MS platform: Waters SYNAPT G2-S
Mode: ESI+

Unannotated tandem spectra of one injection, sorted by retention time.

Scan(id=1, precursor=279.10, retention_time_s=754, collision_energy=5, mz=[279.10, 201.05, 202.05, 123.00, 249.29, 149.26, 171.04, 91.05, 279.23, 235.12], I=[100, 51, 9, 6, 5, 5, 5, 5, 4, 4])

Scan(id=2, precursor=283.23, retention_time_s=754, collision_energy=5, mz=[283.23, 184.09, 221.14, 198.05, 98.96, 239.10, 227.18, 280.02, 217.89, 65.81], I=[100, 84, 84, 81, 55, 45, 40, 40, 38, 36])

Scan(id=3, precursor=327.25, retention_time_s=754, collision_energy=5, mz=[327.26, 77.09, 316.44, 266.75, 327.25, 267.85, 120.57, 197.91, 247.06, 127.53], I=[100, 97, 89, 82, 69, 65, 62, 59, 55, 49])

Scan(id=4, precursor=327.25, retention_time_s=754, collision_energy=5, mz=[119.06, 327.26, 327.24, 246.48, 327.26, 135.21, 327.14, 116.18, 105.03, 198.04], I=[100, 87, 63, 50, 42, 33, 29, 26, 25, 25])

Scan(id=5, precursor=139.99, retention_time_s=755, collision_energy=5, mz=[99.54, 101.85, 83.73, 83.22, 102.96, 123.29, 99.96, 77.46, 52.47, 51.51], I=[100, 57, 53, 50, 49, 44, 41, 40, 38, 37])

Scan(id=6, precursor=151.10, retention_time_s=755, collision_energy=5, mz=[109.31, 84.06, 111.45, 105.16, 101.68, 117.71, 94.32, 82.95, 151.09, 111.08], I=[100, 90, 71, 71, 69, 62, 45, 43, 43, 38])

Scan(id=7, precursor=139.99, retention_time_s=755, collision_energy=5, mz=[139.99, 98.10, 140.12, 113.07, 100.96, 140.11, 72.10, 140.10, 123.10], I=[100, 74, 72, 49, 46, 39, 28, 25, 23])

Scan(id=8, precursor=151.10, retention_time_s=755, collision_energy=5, mz=[114.10, 110.09, 81.99, 110.08, 112.09, 122.29, 110.07, 123.06, 110.10, 94.07], I=[100, 64, 59, 45, 38, 36, 32, 30, 28, 26])

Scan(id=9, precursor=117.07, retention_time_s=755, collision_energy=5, mz=[117.07, 68.81, 99.17, 86.66, 69.87, 82.57, 64.19, 58.89, 105.13, 80.52], I=[100, 76, 67, 65, 46, 44, 43, 39, 39, 38])

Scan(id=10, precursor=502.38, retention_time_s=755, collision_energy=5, mz=[235.25, 502.39, 266.65, 99.80, 247.21, 493.05, 59.48, 159.46, 165.10, 464.17], I=[100, 94, 74, 70, 59, 48, 47, 47, 42, 41])

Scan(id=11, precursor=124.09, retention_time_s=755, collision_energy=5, mz=[124.09, 51.24], I=[100, 44])

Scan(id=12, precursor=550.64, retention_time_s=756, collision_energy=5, mz=[550.64, 550.44, 532.67, 92.43, 507.57, 216.34, 516.32, 248.36, 293.15, 537.30], I=[100, 46, 44, 42, 26, 22, 21, 20, 19, 18])

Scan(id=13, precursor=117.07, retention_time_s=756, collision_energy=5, mz=[117.07, 101.08, 111.86, 67.81, 117.07], I=[100, 50, 46, 39, 35])

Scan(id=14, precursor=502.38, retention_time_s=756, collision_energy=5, mz=[485.35, 359.21, 502.40, 253.15, 276.41, 346.81, 93.87, 240.13, 489.42, 89.06], I=[100, 94, 92, 87, 83, 74, 69, 63, 60, 56])

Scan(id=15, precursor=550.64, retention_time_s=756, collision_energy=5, mz=[550.63, 372.79, 539.02, 550.65, 442.91, 430.57, 159.08, 457.87, 314.95, 550.44], I=[100, 51, 27, 26, 21, 20, 17, 12, 10, 10])

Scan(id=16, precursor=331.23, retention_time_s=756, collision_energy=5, mz=[331.23, 101.94, 187.40, 331.46, 233.42, 130.48, 155.56, 247.99, 252.48, 219.49], I=[100, 45, 45, 39, 24, 22, 22, 22, 22, 22])

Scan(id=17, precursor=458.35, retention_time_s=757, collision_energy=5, mz=[458.37, 220.45, 229.57, 375.69, 385.20, 351.80, 184.70, 210.34, 458.31, 315.19], I=[100, 38, 35, 33, 33, 31, 30, 30, 27, 27])

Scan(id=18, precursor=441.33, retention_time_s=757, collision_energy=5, mz=[120.60, 315.19, 424.34, 93.07, 191.09, 398.72, 441.31, 87.45, 104.91, 411.30], I=[100, 56, 45, 43, 43, 40, 40, 39, 35, 32])

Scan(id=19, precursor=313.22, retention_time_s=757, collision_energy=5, mz=[117.07, 313.22, 123.08, 194.11, 268.90, 193.11, 86.06, 254.87, 179.54, 313.21], I=[100, 64, 36, 34, 31, 28, 27, 23, 21, 19])

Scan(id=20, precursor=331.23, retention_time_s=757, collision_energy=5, mz=[331.22, 331.21, 215.06, 331.19, 209.10, 250.87], I=[100, 91, 72, 23, 20, 20])

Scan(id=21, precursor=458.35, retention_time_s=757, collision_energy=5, mz=[441.33, 458.36, 405.31, 389.15, 417.33, 126.08, 431.35, 322.87, 376.15, 395.75], I=[100, 95, 44, 32, 29, 26, 26, 23, 23, 19])

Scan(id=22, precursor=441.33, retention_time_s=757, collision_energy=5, mz=[441.31, 234.18, 296.52, 341.03, 210.17, 165.09, 198.13, 441.29, 191.10, 341.07], I=[100, 43, 38, 31, 30, 28, 27, 22, 17, 17])

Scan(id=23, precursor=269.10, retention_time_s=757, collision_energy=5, mz=[269.10, 225.04, 55.64, 229.70, 150.82, 109.80, 240.07, 105.26, 69.11, 155.46], I=[100, 38, 26, 24, 24, 23, 21, 20, 20, 19])

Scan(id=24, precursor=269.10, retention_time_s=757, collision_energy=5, mz=[269.10, 241.07, 71.73, 119.09, 121.07, 204.13, 55.04, 225.04, 147.03, 268.94], I=[100, 26, 21, 16, 15, 15, 14, 14, 13, 13])

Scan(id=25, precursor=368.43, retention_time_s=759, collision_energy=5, mz=[368.43, 148.12, 213.35, 241.97, 57.98, 59.05, 219.85, 89.66, 162.67, 87.99], I=[100, 30, 28, 27, 24, 23, 22, 21, 19, 18])

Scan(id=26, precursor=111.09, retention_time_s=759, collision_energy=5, mz=[111.09, 54.03, 111.14, 71.21, 106.09], I=[100, 92, 73, 48, 47])

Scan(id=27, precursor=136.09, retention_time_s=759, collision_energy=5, mz=[136.09, 98.96, 98.96, 124.10, 68.00, 74.68, 91.05, 109.01, 96.06, 84.04], I=[100, 76, 58, 32, 27, 27, 26, 25, 24, 22])

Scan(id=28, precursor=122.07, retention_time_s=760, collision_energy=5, mz=[122.07, 54.03, 122.10, 109.03, 93.31], I=[100, 58, 46, 41, 37])

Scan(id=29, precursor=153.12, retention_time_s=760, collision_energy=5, mz=[153.11, 112.09, 153.22, 135.07, 153.13, 113.96, 110.07, 66.21, 147.01, 95.06], I=[100, 53, 49, 32, 32, 29, 26, 23, 22, 19])

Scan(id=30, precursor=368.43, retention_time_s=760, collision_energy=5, mz=[368.43, 231.33, 111.05, 227.13, 324.15, 145.07, 163.11, 272.19, 242.21, 368.27], I=[100, 7, 5, 4, 4, 4, 2, 2, 2, 2])
